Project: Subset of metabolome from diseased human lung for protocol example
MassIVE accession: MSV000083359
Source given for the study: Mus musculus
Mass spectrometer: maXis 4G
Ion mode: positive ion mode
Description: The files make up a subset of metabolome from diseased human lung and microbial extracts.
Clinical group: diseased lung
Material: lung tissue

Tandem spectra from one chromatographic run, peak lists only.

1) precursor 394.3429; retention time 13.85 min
134.0936 → 21;
226.9553 → 5;
322.2274 → 8;
323.2521 → 12;
392.1068 → 8;
394.3477 → 100

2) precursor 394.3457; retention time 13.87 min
134.0943 → 6;
135.0987 → 6;
394.3427 → 100

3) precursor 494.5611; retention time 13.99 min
242.2700 → 7;
270.3113 → 5;
492.2633 → 5;
494.5597 → 100

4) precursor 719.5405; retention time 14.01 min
95.0870 → 8;
141.1188 → 5;
184.0694 → 12;
539.4265 → 16;
540.4492 → 5;
561.3705 → 7;
577.4960 → 6;
693.4659 → 9;
717.0982 → 9;
717.1348 → 9;
717.4425 → 7;
719.5352 → 100

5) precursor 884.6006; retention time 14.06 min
283.0187 → 3;
347.0878 → 3;
722.5637 → 3;
855.5795 → 4;
881.6016 → 4;
884.6035 → 100

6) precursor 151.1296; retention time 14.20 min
120.0805 → 9;
121.0835 → 6;
122.0979 → 5;
134.0965 → 42;
135.1037 → 100;
136.1069 → 11;
151.1293 → 11

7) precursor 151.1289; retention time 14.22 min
120.0813 → 8;
134.0966 → 30;
135.1038 → 100;
136.1056 → 10;
151.1298 → 20

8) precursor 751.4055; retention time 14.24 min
135.0055 → 6;
389.2722 → 6;
390.3152 → 6;
609.5438 → 5;
611.5368 → 7;
693.3469 → 7;
695.3585 → 8;
709.3786 → 100;
710.3802 → 60;
711.3724 → 61;
712.3633 → 20;
712.3824 → 25;
713.3826 → 5;
748.5385 → 5

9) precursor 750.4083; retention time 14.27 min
184.0553 → 8;
364.2455 → 6;
389.3082 → 5;
390.2861 → 5;
632.4091 → 5;
693.2980 → 5;
693.3505 → 10;
695.3093 → 6;
696.3315 → 6;
709.3826 → 100;
710.3748 → 48;
711.3803 → 57;
712.3531 → 16;
712.3925 → 24

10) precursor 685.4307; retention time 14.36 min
226.9341 → 5;
430.0555 → 8;
650.4169 → 5;
685.4403 → 100

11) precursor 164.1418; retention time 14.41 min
120.0858 → 9;
134.0911 → 20;
135.1038 → 34;
136.1001 → 5;
148.1130 → 6;
149.1178 → 31;
150.1216 → 9;
162.1313 → 10;
164.1441 → 100

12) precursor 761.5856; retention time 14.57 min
184.0736 → 100;
185.0793 → 8;
758.5040 → 9;
758.5688 → 16;
759.5204 → 8;
759.5712 → 15;
761.5826 → 9

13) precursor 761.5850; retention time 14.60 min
125.0025 → 10;
146.9819 → 16;
163.9989 → 7;
184.0731 → 100;
185.0685 → 9;
226.9538 → 6;
578.5209 → 5;
757.4802 → 13;
757.5662 → 11;
758.5464 → 25;
759.5659 → 16

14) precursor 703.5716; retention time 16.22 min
184.0723 → 100

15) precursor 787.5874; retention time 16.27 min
184.0716 → 100;
185.0706 → 19;
207.9883 → 9;
478.3131 → 7;
603.5477 → 6;
604.4987 → 9;
605.5246 → 15;
606.5661 → 8;
782.5657 → 6;
783.5216 → 9;
783.5683 → 11;
784.5716 → 33;
785.5848 → 22;
787.5877 → 19

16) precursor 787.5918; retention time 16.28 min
109.0918 → 4;
184.0731 → 100;
185.0805 → 15;
603.5023 → 5;
605.5436 → 15;
606.5674 → 6;
780.5779 → 4;
783.4951 → 5;
783.5641 → 7;
784.5778 → 16;
785.5927 → 7

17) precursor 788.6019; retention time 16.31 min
184.0720 → 100;
185.0742 → 9;
186.0780 → 5;
605.5237 → 8;
606.4931 → 6;
606.5322 → 7;
760.5944 → 6;
784.5179 → 8;
784.5820 → 8;
785.5359 → 7;
785.5809 → 13;
786.5038 → 5;
786.5883 → 17;
788.6128 → 9

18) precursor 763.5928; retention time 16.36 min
184.0725 → 100;
185.0733 → 9;
759.5745 → 6;
760.5787 → 23;
761.5873 → 24

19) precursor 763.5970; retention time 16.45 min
184.0727 → 100;
185.0759 → 8;
760.5869 → 30;
761.5862 → 21;
763.5991 → 5

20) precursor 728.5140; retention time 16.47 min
124.9988 → 7;
146.9825 → 45;
184.0739 → 100;
185.0724 → 7;
239.2358 → 7;
413.2000 → 11;
523.4736 → 18;
524.4675 → 8;
542.4969 → 5;
546.4456 → 7;
585.5290 → 6;
725.4993 → 12;
726.5080 → 17;
728.5163 → 52

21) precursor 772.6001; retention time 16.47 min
146.9802 → 11;
184.0748 → 100;
185.0781 → 8;
337.2648 → 7;
577.5102 → 6;
631.5029 → 7;
728.4913 → 10;
756.5428 → 7;
758.5493 → 7;
768.4928 → 8;
768.5748 → 13;
770.5053 → 10;
770.5847 → 17;
772.5961 → 27

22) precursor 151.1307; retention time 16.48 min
132.0798 → 12;
134.0966 → 32;
135.1036 → 100;
151.1284 → 38

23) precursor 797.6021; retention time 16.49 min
146.9822 → 18;
184.0718 → 100;
185.0770 → 7;
262.0439 → 5;
475.2046 → 6;
653.4616 → 5;
653.5436 → 8;
728.4241 → 6;
756.5407 → 5;
783.5743 → 6;
794.5051 → 9;
794.5607 → 15;
794.6062 → 12;
795.5732 → 7

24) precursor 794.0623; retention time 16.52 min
146.9829 → 17;
166.0732 → 8;
184.0728 → 100;
545.4280 → 8;
577.5200 → 8;
605.5457 → 10;
652.5380 → 8;
726.4644 → 8;
758.5771 → 8;
781.5345 → 10;
782.5369 → 10;
790.5757 → 17;
791.5675 → 12;
792.5581 → 17

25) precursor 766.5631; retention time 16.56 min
146.9790 → 6;
164.0071 → 6;
184.0743 → 100;
185.0738 → 9;
186.0705 → 6;
625.5021 → 7;
728.5172 → 10;
729.4954 → 6;
756.5414 → 9;
762.5251 → 10;
762.5865 → 12;
763.5183 → 8;
763.5876 → 10;
766.5733 → 30

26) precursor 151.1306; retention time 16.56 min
106.0642 → 5;
107.0718 → 12;
134.0965 → 25;
135.1040 → 100;
136.1056 → 12;
151.1304 → 23

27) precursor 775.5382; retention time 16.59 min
146.9826 → 16;
164.0181 → 5;
184.0726 → 100;
185.0728 → 11;
339.2869 → 8;
390.2794 → 9;
478.3322 → 7;
728.5269 → 7;
735.5421 → 6;
757.5553 → 6;
772.5902 → 22;
773.5195 → 7;
773.5648 → 18;
773.6135 → 17

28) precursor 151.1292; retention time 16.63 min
120.0808 → 13;
134.0949 → 37;
135.1045 → 100;
136.1090 → 23;
148.1084 → 7;
151.1313 → 17

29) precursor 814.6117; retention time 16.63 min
146.9812 → 6;
184.0703 → 100;
185.0790 → 14;
627.5068 → 5;
628.5301 → 6;
810.5693 → 11;
810.5927 → 10;
811.6020 → 26;
811.6625 → 12;
812.5386 → 8;
812.5884 → 13;
812.6318 → 21

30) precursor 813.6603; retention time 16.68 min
146.9809 → 15;
184.0723 → 100;
185.0724 → 21;
374.2714 → 6;
627.4942 → 5;
628.4888 → 6;
628.5480 → 8;
751.5368 → 6;
782.5047 → 6;
806.5558 → 7;
809.5233 → 15;
809.5818 → 18;
810.5904 → 30;
811.6136 → 22

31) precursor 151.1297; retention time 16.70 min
106.0691 → 5;
120.0802 → 13;
121.0902 → 7;
134.0941 → 36;
135.1035 → 100;
136.1048 → 17;
149.1191 → 8;
151.1307 → 29

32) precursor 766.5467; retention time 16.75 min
146.9796 → 18;
184.0732 → 100;
185.0695 → 10;
605.5721 → 8;
628.5432 → 10;
728.4691 → 11;
728.5114 → 10;
754.5252 → 8;
755.5531 → 9;
756.5217 → 19;
762.5820 → 15;
763.5541 → 13;
763.6025 → 10;
766.5464 → 36

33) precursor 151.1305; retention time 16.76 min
106.0651 → 11;
120.0793 → 10;
134.0983 → 35;
135.1035 → 100;
136.1082 → 19;
151.1280 → 15

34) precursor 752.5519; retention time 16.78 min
146.9801 → 72;
164.0123 → 17;
184.0736 → 100;
239.2330 → 17;
365.2706 → 18;
389.3016 → 50;
390.3024 → 16;
549.4930 → 22;
569.5186 → 17;
571.4837 → 17;
611.5308 → 20;
697.4722 → 23;
728.5291 → 47;
752.5425 → 63

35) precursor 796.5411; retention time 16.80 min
146.9834 → 31;
162.9383 → 8;
184.0724 → 100;
185.0777 → 15;
459.2574 → 13;
653.5825 → 12;
726.5078 → 8;
728.5206 → 12;
729.4836 → 9;
729.5211 → 9;
782.5733 → 22;
793.4750 → 10;
793.5900 → 10;
794.5771 → 19

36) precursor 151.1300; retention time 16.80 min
106.0681 → 6;
120.0781 → 8;
134.0960 → 39;
135.1026 → 100;
136.1039 → 25;
151.1297 → 37

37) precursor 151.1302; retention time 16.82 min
120.0796 → 12;
121.0858 → 10;
133.0965 → 4;
134.0970 → 34;
135.1030 → 100;
136.1081 → 15;
139.0513 → 4;
151.1295 → 36

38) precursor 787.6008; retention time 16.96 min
125.0031 → 7;
146.9862 → 7;
184.0722 → 100;
185.0758 → 13;
186.0787 → 7;
279.2764 → 7;
605.5507 → 4;
783.5607 → 9;
784.5842 → 23;
785.5829 → 19;
787.6031 → 10

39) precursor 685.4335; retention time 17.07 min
636.8564 → 4;
685.4304 → 100

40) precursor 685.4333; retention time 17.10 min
685.4319 → 100

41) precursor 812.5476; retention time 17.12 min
125.0030 → 11;
146.9819 → 16;
150.1258 → 100;
151.1285 → 17;
184.0718 → 60;
185.0779 → 12;
467.2510 → 9;
627.4883 → 8;
627.5266 → 9;
754.5393 → 6;
782.5526 → 10;
808.5714 → 17;
809.5760 → 30;
810.6005 → 33

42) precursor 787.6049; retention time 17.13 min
122.0959 → 6;
146.9812 → 7;
164.0031 → 5;
184.0722 → 100;
185.0732 → 8;
601.5084 → 5;
729.4618 → 6;
730.4877 → 4;
782.5640 → 5;
783.5587 → 21;
784.5810 → 13;
785.5704 → 12;
785.6546 → 6;
787.5989 → 12

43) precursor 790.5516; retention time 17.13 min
130.1651 → 8;
146.9805 → 13;
184.0726 → 100;
185.0771 → 15;
239.2302 → 8;
605.5459 → 17;
606.4892 → 10;
786.5814 → 19;
787.5488 → 9;
787.5990 → 17;
787.6455 → 11;
788.4562 → 9;
788.5548 → 25;
788.6154 → 29

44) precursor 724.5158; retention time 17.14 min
184.0667 → 9;
439.2097 → 5;
441.2561 → 4;
545.4474 → 6;
685.4348 → 100;
686.4366 → 29;
687.4028 → 8;
687.4523 → 9;
721.5184 → 5;
724.5214 → 8

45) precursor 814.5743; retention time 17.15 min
146.9735 → 10;
150.1280 → 100;
151.1332 → 17;
184.0727 → 48;
207.1843 → 10;
461.1972 → 11;
627.5084 → 8;
629.4701 → 13;
810.5278 → 11;
810.5974 → 12;
811.5940 → 11;
812.4492 → 12;
812.5284 → 6;
812.5718 → 9

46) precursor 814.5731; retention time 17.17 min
146.9764 → 10;
150.1266 → 100;
151.1326 → 11;
184.0717 → 28;
185.0703 → 7;
457.1998 → 7;
463.1869 → 6;
627.5299 → 7;
754.5148 → 6;
810.5753 → 8;
810.6232 → 8;
811.5797 → 6;
812.5336 → 7;
812.6481 → 9

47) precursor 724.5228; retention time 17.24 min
146.9782 → 7;
361.2829 → 6;
685.4341 → 100;
686.4383 → 48;
687.4087 → 5;
722.4788 → 4

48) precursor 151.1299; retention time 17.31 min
120.0797 → 8;
121.0895 → 4;
134.0961 → 29;
135.1044 → 100;
136.1098 → 17;
149.1215 → 4;
151.1282 → 24

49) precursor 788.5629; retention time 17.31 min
146.9795 → 12;
184.0731 → 100;
185.0811 → 12;
186.0715 → 8;
600.5063 → 6;
602.5159 → 8;
605.5742 → 7;
606.5519 → 11;
754.5029 → 8;
784.5955 → 13;
785.5871 → 19;
786.5091 → 18;
786.5905 → 31;
788.5513 → 15

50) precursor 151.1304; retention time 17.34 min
106.0677 → 4;
120.0768 → 10;
134.0954 → 25;
135.1040 → 100;
136.1055 → 9;
151.1290 → 15

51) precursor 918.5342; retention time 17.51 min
146.9826 → 100;
226.9556 → 63;
239.2364 → 50;
575.4966 → 50;
597.4926 → 64;
677.9125 → 88;
677.9545 → 54;
789.9178 → 47
